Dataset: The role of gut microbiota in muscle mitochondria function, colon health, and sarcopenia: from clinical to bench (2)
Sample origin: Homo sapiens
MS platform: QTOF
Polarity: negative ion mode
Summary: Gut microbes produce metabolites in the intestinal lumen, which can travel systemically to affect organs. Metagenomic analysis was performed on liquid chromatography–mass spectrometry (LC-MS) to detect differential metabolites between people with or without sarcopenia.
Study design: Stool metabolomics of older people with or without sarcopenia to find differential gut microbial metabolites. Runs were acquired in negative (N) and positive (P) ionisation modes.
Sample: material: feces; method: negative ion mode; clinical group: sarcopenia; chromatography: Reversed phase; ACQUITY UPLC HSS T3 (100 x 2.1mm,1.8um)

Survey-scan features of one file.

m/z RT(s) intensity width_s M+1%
91.056 277 4.5e4 3 5
317.150 277 1.4e4 3 15
380.146 277 1.4e3 3 27
135.046 277 1.4e3 3 -
245.139 278 4.2e3 3 11
389.123 281 3.9e3 3 24
591.317 283 7.3e3 4 28
283.118 283 2.3e3 5 20
243.124 284 7.3e3 2 11
589.301 284 1.3e3 5 49
593.334 284 8.4e4 4 24
656.328 284 7.7e3 3 31
691.300 284 2.8e3 4 34
199.097 284 2.6e3 4 -
629.308 284 1.7e3 4 39
317.150 285 4.6e3 3 18
623.343 287 1.6e3 6 44
302.985 288 1.2e3 3 -
319.166 288 7.2e4 3 13
382.161 288 9.0e3 3 19
61.989 288 5.3e3 8 -
355.142 288 2.9e3 3 16
417.132 288 1.5e3 3 -
259.181 289 2.9e3 3 21
376.103 293 1.3e4 3 15
313.108 293 8.0e3 3 15
349.084 293 3.1e3 3 18
257.166 294 1.5e3 7 -
401.184 294 1.5e3 3 -
475.945 294 1.2e3 3 -
297.133 295 1.3e3 3 -
138.019 297 1.3e3 14 -
479.264 297 1.5e4 2 24
515.240 297 3.0e3 2 25
289.192 297 1.3e3 7 -
542.259 298 4.0e3 2 25
544.274 299 2.8e3 3 31
517.255 299 2.8e3 2 23
481.280 299 1.0e4 3 21
413.163 300 2.9e3 4 -
227.035 301 2.7e4 4 9
387.876 301 3.1e3 4 21
226.027 301 2.1e3 4 -
272.020 301 1.5e3 5 -
201.113 302 1.1e4 6 8
577.231 304 4.0e3 3 24
640.105 304 2.1e3 2 27
479.265 304 1.0e5 3 18
542.260 304 4.2e4 2 20
515.241 304 1.2e4 3 20
959.534 304 2.3e3 2 42
501.245 304 1.4e3 3 32
193.087 305 5.4e3 3 10
305.081 309 3.1e4 3 6
376.103 310 1.0e4 3 17
313.108 310 9.7e3 3 18
349.084 310 2.0e3 3 17
465.284 310 2.0e3 3 25
415.215 311 2.4e3 3 18
171.102 312 2.0e3 42 -
219.845 315 6.2e3 58 -
188.072 318 1.6e3 3 -
373.186 318 1.7e3 4 -
127.077 319 1.4e5 3 5
209.079 319 1.9e3 3 -
285.065 319 1.4e3 3 -
231.063 321 2.0e3 3 -
149.061 321 2.1e5 3 6
479.264 321 1.5e4 3 22
542.259 322 2.0e3 3 31
173.118 322 6.2e3 26 12
445.189 322 1.7e3 3 -
319.191 324 8.0e3 3 17
480.032 324 1.3e3 3 -
482.029 324 1.2e3 3 -
465.284 324 1.2e3 3 -
251.128 328 2.2e3 3 -
285.113 330 1.9e3 3 -
387.201 331 3.0e3 4 18
305.186 331 1.0e4 3 15
341.163 331 1.8e3 3 18
259.181 331 1.4e3 3 -
321.181 332 1.7e3 3 17
174.997 332 1.7e3 4 -
405.263 333 1.2e3 3 -
276.159 335 1.4e3 3 -
215.129 337 8.0e3 3 9
197.808 338 9.5e3 177 -
170.997 338 2.4e3 4 -
345.227 338 1.4e3 3 -
195.811 339 8.0e3 179 -
257.819 339 5.1e3 58 -
259.816 339 1.7e3 59 -
221.843 340 3.9e3 58 -
371.149 342 1.4e3 3 -
255.822 342 4.9e3 77 -
204.100 344 2.8e4 3 9
407.279 345 2.5e3 3 20
199.805 345 4.6e3 182 -
227.129 345 2.0e3 6 -
242.176 347 5.3e3 3 13
371.189 347 2.4e3 4 16
371.149 349 2.8e3 3 21
360.109 351 2.2e4 3 14
297.113 351 1.1e4 3 15
333.090 351 5.4e3 3 16
407.279 351 2.3e3 3 23
411.105 351 1.9e3 3 23
514.283 352 9.0e3 3 25
329.232 352 1.7e3 5 -
209.949 358 2.8e3 31 16
301.201 359 4.2e3 4 16
464.302 360 1.1e5 3 19
527.296 360 5.5e3 3 24
929.608 360 3.3e3 2 52
562.267 360 2.4e3 3 24
549.278 361 1.7e3 3 34
229.145 363 2.9e5 3 7
211.134 363 8.8e3 3 13
251.126 363 5.5e3 3 13
330.086 363 2.5e3 3 -
314.119 363 1.6e3 4 -
354.009 363 4.0e3 4 15
389.985 363 2.4e3 3 -
167.144 363 2.4e3 3 -
391.982 363 2.2e3 3 22
448.305 364 2.5e3 3 33
584.121 364 1.2e3 3 -
187.134 366 6.3e3 31 12
185.118 370 1.9e3 51 -
161.036 370 5.5e3 3 -
331.248 371 1.6e3 12 27
249.015 374 1.6e3 4 -
405.263 379 1.9e3 3 -
217.003 382 3.6e3 173 -
146.966 387 1.4e3 213 -
143.108 391 1.8e3 36 -
469.225 391 1.4e3 6 31
446.290 393 7.5e3 3 24
471.241 394 2.1e3 5 25
401.301 395 2.0e3 3 26
404.275 395 1.6e3 3 24
222.952 398 1.2e3 115 -
239.060 401 7.5e3 3 20
223.028 401 6.2e3 3 19
497.347 401 2.3e3 3 28
473.302 401 1.4e3 3 -
407.279 402 1.3e3 3 21
243.160 403 1.3e3 4 -
201.149 404 6.4e3 31 -
375.184 404 2.6e3 5 23
227.129 406 4.0e3 3 -
199.134 406 2.1e3 54 -
498.288 407 3.1e3 4 28
225.926 410 1.7e3 88 -
227.129 411 1.9e4 3 9
183.139 411 1.7e3 3 -
407.279 413 1.2e4 3 20
443.256 413 3.5e3 3 24
470.275 413 1.6e3 3 32
391.284 414 1.3e3 5 26
469.225 415 1.4e3 5 38
448.306 417 2.1e4 3 21
511.301 417 3.1e3 3 29
355.117 419 1.5e3 3 -
389.268 420 1.9e3 3 -
143.108 420 1.4e3 3 -
471.241 421 2.8e3 4 24
410.230 421 1.3e3 6 -
257.176 422 2.4e3 3 13
498.288 423 2.4e3 4 30
451.305 424 2.7e3 3 28
391.284 425 4.5e3 3 20
427.261 425 1.6e3 3 24
595.348 428 3.1e3 3 29
593.332 428 2.0e3 4 35
448.306 429 3.0e4 3 20
511.302 429 2.2e3 3 29
293.175 430 2.1e3 3 -
410.230 430 1.3e3 3 -
267.123 432 2.0e3 3 -
391.284 433 8.7e3 3 19
427.260 433 1.9e3 3 19
389.269 433 2.5e4 3 19
157.123 434 1.9e3 38 -
427.215 435 2.2e3 5 25
215.165 437 6.8e3 29 12
359.189 438 1.9e3 6 20
219.978 441 2.6e3 173 -
213.150 441 1.6e3 38 -
209.949 443 5.1e3 12 -
243.899 444 4.1e3 12 -
245.895 444 1.4e3 12 -
255.631 446 1.3e3 7 36
512.267 446 1.6e3 7 28
391.285 447 6.2e4 3 17
427.261 447 1.2e4 3 18
783.575 447 4.6e3 3 44
454.279 447 2.4e3 3 31
476.261 447 1.5e3 3 -
